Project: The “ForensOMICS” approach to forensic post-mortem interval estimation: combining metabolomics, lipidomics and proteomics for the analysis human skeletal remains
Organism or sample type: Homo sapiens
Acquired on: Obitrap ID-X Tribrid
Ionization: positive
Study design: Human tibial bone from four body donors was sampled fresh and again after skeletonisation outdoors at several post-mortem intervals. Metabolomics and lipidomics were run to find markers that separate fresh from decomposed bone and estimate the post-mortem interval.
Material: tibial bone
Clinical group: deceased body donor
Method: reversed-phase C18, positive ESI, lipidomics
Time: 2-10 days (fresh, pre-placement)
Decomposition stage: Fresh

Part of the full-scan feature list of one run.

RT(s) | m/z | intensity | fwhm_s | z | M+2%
621 | 583.0772 | 4.1e5 | 8 | - | -
621 | 722.6320 | 3.8e5 | 4 | - | -
621 | 748.6469 | 3.6e5 | 5 | - | -
622 | 885.7169 | 1.6e6 | 10 | - | -
622 | 866.6007 | 3.9e5 | 5 | - | -
622 | 539.0510 | 3.6e5 | 16 | 3 | -
623 | 902.7821 | 1.6e6 | 14 | 1 | -
623 | 927.7067 | 8.4e5 | 10 | - | -
623 | 911.8060 | 7.2e5 | 17 | - | -
623 | 1037.7772 | 5.6e5 | 11 | - | -
624 | 726.6409 | 1.0e6 | 5 | 1 | -
624 | 680.5990 | 8.8e5 | 5 | - | -
624 | 899.7624 | 4.0e5 | 8 | - | -
624 | 532.3857 | 3.9e5 | 8 | - | -
625 | 698.6098 | 1.0e6 | 5 | - | -
625 | 760.6463 | 8.8e5 | 6 | 1 | -
625 | 971.8073 | 4.3e5 | 4 | - | -
625 | 580.4310 | 4.0e5 | 26 | - | -
625 | 887.6122 | 3.8e5 | 7 | - | -
625 | 1011.8571 | 7.9e5 | 11 | - | -
626 | 839.7539 | 8.6e5 | 5 | - | -
626 | 676.6613 | 6.9e5 | 7 | 1 | -
626 | 977.8516 | 6.4e5 | 3 | - | -
626 | 1000.8310 | 5.2e5 | 6 | - | -
626 | 928.7096 | 5.2e5 | 12 | - | -
626 | 663.5725 | 4.7e5 | 5 | - | -
626 | 1004.8621 | 4.0e5 | 11 | - | -
626 | 953.7219 | 7.6e5 | 13 | - | -
626 | 1025.8495 | 5.0e5 | 5 | 1 | -
626 | 873.7456 | 4.8e5 | 4 | - | -
626 | 924.1418 | 4.5e5 | 14 | - | -
626 | 815.0786 | 3.9e5 | 6 | - | -
627 | 554.4274 | 4.0e5 | 13 | - | -
628 | 994.8640 | 1.6e6 | 10 | - | -
628 | 838.7493 | 1.4e6 | 15 | - | -
628 | 974.8376 | 1.4e6 | 12 | 1 | -
628 | 756.0343 | 1.3e6 | 14 | 1 | -
628 | 792.5643 | 1.2e6 | 6 | - | -
628 | 858.1022 | 1.1e6 | 10 | - | -
628 | 712.5100 | 9.1e5 | 6 | - | -
628 | 776.5743 | 8.2e5 | 6 | - | -
628 | 439.3838 | 7.5e5 | 17 | - | -
628 | 844.0864 | 6.9e5 | 12 | - | -
628 | 684.6155 | 6.8e5 | 7 | - | -
628 | 1096.7942 | 6.6e5 | 15 | - | -
628 | 996.8725 | 6.5e5 | 10 | - | -
628 | 920.6885 | 5.6e5 | 7 | - | -
628 | 771.0535 | 5.6e5 | 5 | - | -
628 | 999.8309 | 5.5e5 | 3 | - | -
628 | 880.6174 | 5.3e5 | 8 | - | -
628 | 933.6853 | 5.1e5 | 3 | - | -
628 | 902.6302 | 5.1e5 | 15 | - | -
628 | 421.3540 | 5.0e5 | 9 | - | -
628 | 949.7237 | 4.6e5 | 10 | - | -
628 | 620.4386 | 4.1e5 | 7 | - | -
628 | 875.7547 | 3.9e5 | 13 | - | -
628 | 983.8110 | 1.9e6 | 25 | - | -
628 | 710.6323 | 1.4e6 | 3 | 1 | -
628 | 744.6553 | 1.3e6 | 4 | 1 | -
628 | 695.7037 | 5.7e5 | 5 | - | -
628 | 920.3128 | 5.3e5 | 4 | 1 | 87
628 | 1003.8665 | 4.7e5 | 12 | - | -
628 | 867.7845 | 4.7e5 | 7 | - | -
628 | 671.5780 | 4.6e5 | 6 | 1 | -
630 | 672.6282 | 1.4e6 | 5 | 1 | -
630 | 954.7245 | 5.0e5 | 12 | - | -
630 | 965.7191 | 3.9e5 | 7 | - | -
630 | 829.7294 | 2.0e6 | 10 | 1 | 20
630 | 840.7297 | 1.9e6 | 5 | 1 | 31
630 | 939.7549 | 1.5e6 | 12 | - | -
630 | 912.7293 | 1.3e6 | 6 | - | -
630 | 869.7635 | 5.2e5 | 7 | - | -
630 | 858.7554 | 4.8e5 | 9 | - | -
631 | 873.7755 | 6.9e5 | 10 | - | -
631 | 814.7141 | 6.0e5 | 4 | - | -
631 | 563.4049 | 5.6e5 | 7 | - | -
631 | 712.6521 | 7.8e5 | 6 | - | -
631 | 738.6575 | 6.8e5 | 9 | 1 | -
631 | 900.7662 | 5.8e5 | 14 | 1 | -
631 | 921.8288 | 3.8e5 | 7 | - | -
631 | 810.7192 | 3.7e5 | 6 | - | -
632 | 872.7727 | 1.5e6 | 5 | - | -
632 | 896.7851 | 4.9e5 | 12 | - | -
632 | 603.5357 | 4.1e5 | 12 | - | -
633 | 995.8671 | 1.1e6 | 12 | - | -
633 | 682.6151 | 9.1e5 | 5 | 1 | -
633 | 687.5706 | 9.1e5 | 5 | 1 | -
633 | 599.5047 | 6.8e5 | 8 | - | -
633 | 901.6266 | 6.7e5 | 3 | - | -
633 | 624.4575 | 6.2e5 | 7 | - | -
633 | 923.6392 | 6.0e5 | 11 | - | -
633 | 964.7154 | 4.7e5 | 3 | - | -
633 | 702.5029 | 3.8e5 | 12 | - | -
633 | 1053.7711 | 3.6e5 | 4 | - | -
633 | 711.6487 | 2.8e6 | 6 | - | -
633 | 866.7449 | 2.7e6 | 6 | 1 | -
633 | 664.6047 | 1.9e6 | 6 | 1 | 15
633 | 727.6253 | 1.7e6 | 5 | 1 | -
633 | 1054.2984 | 7.1e5 | 5 | - | -
633 | 928.7984 | 6.4e5 | 11 | 1 | -
633 | 1022.8956 | 4.4e5 | 12 | - | -
633 | 534.0540 | 3.7e5 | 8 | - | -
634 | 896.7407 | 2.0e6 | 13 | - | -
634 | 836.7348 | 1.6e6 | 10 | 1 | -
634 | 764.6750 | 1.3e6 | 7 | 1 | -
634 | 895.7813 | 1.3e6 | 9 | - | -
634 | 1055.2992 | 8.9e5 | 4 | 1 | 51
634 | 874.7502 | 8.0e5 | 12 | - | -
634 | 899.7910 | 6.5e5 | 9 | - | -
634 | 845.7237 | 7.5e5 | 14 | - | -
635 | 894.7769 | 2.7e6 | 7 | - | -
635 | 898.7909 | 6.6e5 | 6 | - | -
636 | 966.8116 | 1.8e6 | 30 | 1 | -
636 | 922.8042 | 1.2e6 | 11 | 1 | -
636 | 798.6629 | 3.7e5 | 4 | 1 | -
636 | 713.0115 | 3.7e5 | 6 | - | -
637 | 872.7432 | 2.1e6 | 16 | - | -
637 | 921.7975 | 2.1e6 | 10 | - | -
637 | 790.6916 | 1.6e6 | 9 | 1 | 13
637 | 789.6810 | 1.5e6 | 7 | - | -
637 | 846.7259 | 3.6e5 | 16 | - | -
638 | 922.7560 | 2.4e6 | 12 | - | -
639 | 788.6778 | 2.6e6 | 7 | - | -
639 | 873.7446 | 7.3e5 | 6 | - | -
639 | 817.7121 | 5.8e5 | 8 | 1 | -
640 | 652.6617 | 1.2e6 | 4 | 1 | -
640 | 816.7071 | 1.1e6 | 9 | - | -
640 | 1007.8397 | 3.7e5 | 14 | - | -
641 | 968.8266 | 2.2e6 | 11 | - | -
641 | 948.8234 | 1.9e6 | 13 | 1 | -
641 | 986.8374 | 1.7e6 | 28 | 1 | -
641 | 878.7815 | 9.1e5 | 10 | 1 | -
641 | 938.7831 | 9.0e5 | 11 | - | -
641 | 842.7239 | 8.3e5 | 6 | - | -
641 | 947.8079 | 8.2e5 | 6 | - | -
641 | 840.7294 | 5.5e5 | 3 | 1 | -
641 | 876.7665 | 5.3e5 | 3 | - | -
641 | 995.8524 | 4.1e5 | 10 | - | -
641 | 925.7480 | 4.0e5 | 9 | - | -
641 | 568.7358 | 3.7e5 | 5 | - | -
641 | 814.6933 | 2.5e6 | 5 | 1 | -
641 | 548.7293 | 6.8e5 | 3 | - | -
642 | 887.7332 | 5.1e5 | 11 | - | -
642 | 854.7450 | 5.1e5 | 5 | - | -
643 | 911.8069 | 2.1e6 | 12 | 1 | -
643 | 843.7292 | 4.8e5 | 5 | 1 | -
643 | 929.7221 | 4.0e5 | 12 | - | -
644 | 904.7976 | 1.5e6 | 18 | - | -
645 | 938.8303 | 2.9e6 | 13 | - | -
645 | 893.7216 | 2.1e6 | 12 | - | -
645 | 664.6620 | 1.6e6 | 5 | 1 | 15
645 | 973.8274 | 6.7e5 | 11 | - | -
645 | 1000.8546 | 5.5e5 | 13 | 1 | -
645 | 867.7061 | 5.5e5 | 12 | - | -
645 | 646.6510 | 5.1e5 | 4 | 1 | -
645 | 728.6285 | 4.5e5 | 5 | - | -
646 | 727.6255 | 7.5e5 | 5 | - | -
646 | 724.6469 | 5.5e5 | 6 | 1 | -
647 | 913.7484 | 2.6e6 | 13 | - | -
647 | 919.7368 | 1.6e6 | 12 | 1 | -
647 | 894.7252 | 1.0e6 | 12 | - | -
647 | 905.8013 | 9.1e5 | 15 | - | -
647 | 972.8247 | 8.2e5 | 11 | - | -
647 | 939.8342 | 7.0e5 | 13 | - | -
647 | 994.3313 | 3.9e5 | 4 | 1 | 72
648 | 750.6622 | 6.6e5 | 8 | 1 | -
648 | 1169.8555 | 4.2e5 | 17 | 1 | -
648 | 854.7454 | 5.2e5 | 6 | - | -
650 | 969.8318 | 1.4e6 | 20 | - | -
650 | 776.6780 | 4.0e5 | 7 | 1 | -
651 | 970.8422 | 1.5e6 | 35 | - | -
651 | 867.7849 | 1.2e6 | 23 | - | -
651 | 1129.3189 | 1.0e6 | 4 | 1 | 87
651 | 1128.3181 | 8.5e5 | 4 | - | -
651 | 1012.8559 | 8.1e5 | 16 | 1 | 44
651 | 902.7820 | 6.3e5 | 12 | - | -
651 | 866.7254 | 6.0e5 | 6 | - | -
652 | 563.4045 | 6.8e5 | 4 | 3 | -
652 | 955.7379 | 5.9e5 | 11 | - | -
652 | 931.8167 | 5.7e5 | 17 | - | -
652 | 712.6598 | 5.4e5 | 5 | 1 | -
652 | 660.9880 | 4.7e5 | 10 | - | -
653 | 940.7656 | 2.0e6 | 11 | 1 | -
653 | 858.7637 | 7.6e5 | 15 | 1 | -
654 | 892.7427 | 1.0e6 | 6 | 1 | -
654 | 956.7402 | 4.2e5 | 9 | 1 | -
654 | 524.7103 | 3.9e5 | 9 | - | -
655 | 513.8905 | 4.6e5 | 39 | - | -
656 | 857.7608 | 1.3e6 | 12 | - | -
656 | 930.8134 | 9.1e5 | 17 | - | -
656 | 949.8560 | 6.1e5 | 10 | - | -
656 | 997.8635 | 4.6e5 | 15 | - | -
656 | 840.7091 | 6.6e5 | 18 | 1 | -
656 | 903.7852 | 4.6e5 | 12 | - | -
656 | 874.7872 | 4.0e5 | 17 | - | -
656 | 900.8035 | 3.9e5 | 9 | - | -
658 | 923.7678 | 2.2e6 | 14 | 1 | -
658 | 712.6470 | 2.0e6 | 6 | 1 | 18
658 | 740.6741 | 1.6e6 | 7 | 1 | -
658 | 884.7804 | 1.2e6 | 12 | 1 | -
